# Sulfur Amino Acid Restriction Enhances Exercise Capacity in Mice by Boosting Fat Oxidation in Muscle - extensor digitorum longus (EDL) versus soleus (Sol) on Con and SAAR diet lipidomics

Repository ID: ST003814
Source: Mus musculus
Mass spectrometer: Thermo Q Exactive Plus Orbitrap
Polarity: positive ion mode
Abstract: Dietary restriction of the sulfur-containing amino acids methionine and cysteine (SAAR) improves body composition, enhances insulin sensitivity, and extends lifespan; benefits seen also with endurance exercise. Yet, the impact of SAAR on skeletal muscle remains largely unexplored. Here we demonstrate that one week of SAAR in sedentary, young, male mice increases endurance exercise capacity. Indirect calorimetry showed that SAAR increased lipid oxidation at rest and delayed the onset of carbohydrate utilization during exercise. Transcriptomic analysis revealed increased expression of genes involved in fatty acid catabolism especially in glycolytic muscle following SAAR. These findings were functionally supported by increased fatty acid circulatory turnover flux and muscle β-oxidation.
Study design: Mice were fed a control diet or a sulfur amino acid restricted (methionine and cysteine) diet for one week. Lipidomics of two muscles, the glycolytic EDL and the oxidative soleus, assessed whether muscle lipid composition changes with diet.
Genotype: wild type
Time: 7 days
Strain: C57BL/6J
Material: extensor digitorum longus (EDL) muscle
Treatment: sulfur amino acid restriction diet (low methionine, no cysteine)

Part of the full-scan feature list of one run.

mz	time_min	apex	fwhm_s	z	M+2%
490.301	10.88	4.4e4	76	-	-
283.115	10.88	4.1e4	24	-	-
698.649	10.88	3.5e4	30	-	-
439.230	10.88	3.5e4	14	-	-
454.373	10.88	3.4e4	18	-	-
414.284	10.88	3.2e4	8	-	-
285.130	10.88	3.0e4	11	-	-
504.353	10.88	2.9e4	11	-	-
483.271	10.90	2.4e5	181	-	-
363.156	10.90	1.7e5	164	1	-
401.341	10.90	1.6e5	10	-	-
293.208	10.90	7.5e4	31	-	-
282.221	10.90	6.4e4	21	-	-
301.211	10.90	6.1e4	6	-	-
560.395	10.90	6.0e4	33	-	-
446.289	10.90	5.9e4	72	-	-
423.177	10.90	5.9e4	60	-	-
344.315	10.90	5.6e4	157	-	-
311.146	10.90	5.4e4	24	-	-
295.115	10.90	5.3e4	57	-	-
323.146	10.90	5.1e4	64	-	-
506.347	10.90	5.0e4	26	-	-
644.495	10.90	5.0e4	94	-	-
446.311	10.90	5.0e4	71	-	-
538.144	10.90	4.5e4	11	-	-
779.726	10.90	4.5e4	14	-	-
740.598	10.90	4.4e4	70	-	-
440.279	10.90	4.3e4	36	-	-
372.238	10.90	4.2e4	20	-	-
406.279	10.90	4.2e4	51	-	-
827.697	10.90	4.1e4	14	-	-
448.254	10.90	4.0e4	31	-	-
290.159	10.90	4.0e4	6	-	-
297.130	10.90	3.9e4	7	-	-
386.253	10.90	3.8e4	24	-	-
295.151	10.90	3.7e4	16	-	-
463.136	10.90	3.6e4	6	-	-
708.028	10.90	3.6e4	30	-	-
576.373	10.90	3.5e4	6	-	-
553.390	10.90	3.5e4	13	-	-
420.258	10.90	3.4e4	8	-	-
441.188	10.90	2.9e4	29	-	-
402.336	10.92	8.5e4	10	-	-
794.155	10.92	6.9e4	8	-	-
321.239	10.92	6.2e4	34	-	-
271.242	10.92	5.9e4	13	-	-
688.984	10.92	4.9e4	73	-	-
430.279	10.92	4.7e4	72	-	-
329.156	10.92	4.6e4	8	-	-
400.269	10.92	4.0e4	53	-	-
340.259	10.92	3.8e4	40	-	-
516.353	10.92	3.7e4	16	-	-
814.759	10.92	3.5e4	18	-	-
396.331	10.92	3.3e4	19	-	-
309.130	10.92	3.3e4	37	-	-
436.290	10.92	3.2e4	16	-	-
344.116	10.95	3.3e5	10	1	40
533.884	10.95	1.4e5	30	-	-
448.290	10.95	5.8e4	176	-	-
806.568	10.95	3.6e4	30	-	-
708.608	10.95	3.4e4	24	-	-
690.406	10.95	3.1e4	17	-	-
478.178	10.97	7.5e4	7	-	-
315.231	10.97	7.2e4	7	-	-
432.331	10.97	6.7e4	10	-	-
593.906	10.97	6.7e4	19	-	-
472.217	10.97	4.4e4	88	-	-
374.253	10.97	4.3e4	29	-	-
687.604	10.97	4.0e4	27	-	-
553.894	10.97	3.7e4	33	-	-
741.710	10.97	3.6e4	21	-	-
346.222	10.97	3.2e4	10	-	-
555.889	11.00	2.0e5	73	-	-
414.430	11.00	7.6e4	10	-	-
692.015	11.00	3.9e4	13	-	-
280.263	11.00	3.8e4	90	-	-
854.791	11.00	3.7e4	20	-	-
253.104	11.00	3.2e4	24	-	-
660.488	11.00	3.0e4	17	-	-
838.558	11.02	2.4e5	16	1	14
476.285	11.02	4.1e4	33	-	-
420.246	11.02	3.8e4	77	-	-
399.358	11.02	3.4e4	23	-	-
416.300	11.02	3.4e4	27	-	-
591.947	11.02	3.3e4	20	-	-
462.306	11.04	5.6e4	74	-	-
841.778	11.04	4.5e4	71	-	-
594.944	11.04	3.9e4	27	-	-
518.259	11.04	3.2e4	7	-	-
756.697	11.04	2.8e4	13	-	-
557.209	11.07	2.1e5	10	1	-
716.628	11.07	4.5e4	7	-	-
518.369	11.07	3.9e4	56	-	-
828.720	11.07	3.8e4	10	-	-
744.582	11.07	3.3e4	29	-	-
535.883	11.09	1.7e5	184	-	-
822.561	11.09	4.9e4	11	-	-
368.425	11.09	3.1e4	10	-	-
722.588	11.09	3.0e4	11	-	-
297.130	11.09	2.8e4	9	-	-
